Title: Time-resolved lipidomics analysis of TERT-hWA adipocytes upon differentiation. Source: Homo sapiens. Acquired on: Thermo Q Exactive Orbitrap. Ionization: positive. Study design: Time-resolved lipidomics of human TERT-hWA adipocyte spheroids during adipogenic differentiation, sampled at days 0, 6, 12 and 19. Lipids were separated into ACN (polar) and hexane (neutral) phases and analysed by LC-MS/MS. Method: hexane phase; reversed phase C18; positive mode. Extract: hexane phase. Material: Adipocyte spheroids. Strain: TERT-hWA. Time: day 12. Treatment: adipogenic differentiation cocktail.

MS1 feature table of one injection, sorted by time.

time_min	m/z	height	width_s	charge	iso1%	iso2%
8.74	356.3529	2.1e4	25	-	-	-
8.79	383.3315	8.0e4	16	-	-	-
8.79	481.4737	5.9e4	22	-	-	-
8.79	511.3771	4.7e4	36	-	-	-
8.79	526.5321	2.9e4	16	-	-	-
8.79	544.8944	2.1e4	22	-	-	-
8.83	422.3425	2.1e5	11	1	30	-
8.83	489.3951	4.4e4	36	-	-	-
8.83	259.1234	2.2e4	22	-	-	-
8.88	499.2900	4.5e4	14	-	-	-
8.88	362.7593	2.9e4	19	-	-	-
8.88	480.1588	2.5e4	19	-	-	-
8.88	361.8563	2.2e4	41	-	-	-
8.92	466.8776	2.3e4	36	-	-	-
8.97	733.4478	4.7e4	11	-	-	-
9.01	255.0591	2.3e5	296	-	-	-
9.01	436.4003	2.3e4	33	-	-	-
9.06	924.2717	2.0e5	11	1	90	73
9.06	251.1279	3.6e4	299	-	-	-
9.06	886.7697	2.9e4	52	-	-	-
9.06	322.2957	2.5e4	73	-	-	-
9.06	283.1906	2.5e4	38	-	-	-
9.06	257.1000	2.4e4	38	-	-	-
9.06	508.8579	2.3e4	30	-	-	-
9.11	652.4501	2.8e5	11	1	44	-
9.11	607.3921	1.4e5	11	-	-	-
9.11	624.4188	1.3e5	11	-	-	-
9.11	629.3734	9.1e4	14	-	-	-
9.11	954.7572	2.8e4	16	-	-	-
9.11	393.2875	2.4e4	41	-	-	-
9.11	253.1424	2.4e4	19	-	-	-
9.15	306.8521	2.5e4	30	-	-	-
9.15	287.1547	2.1e4	17	-	-	-
9.20	586.4262	1.9e5	11	-	-	-
9.20	631.4970	1.6e5	11	-	-	-
9.20	614.4577	1.6e5	11	1	56	-
9.20	713.4574	1.5e5	38	1	55	-
9.20	570.4042	8.3e4	11	-	-	-
9.20	504.4996	6.7e4	19	-	-	-
9.20	436.8577	3.2e4	167	-	-	-
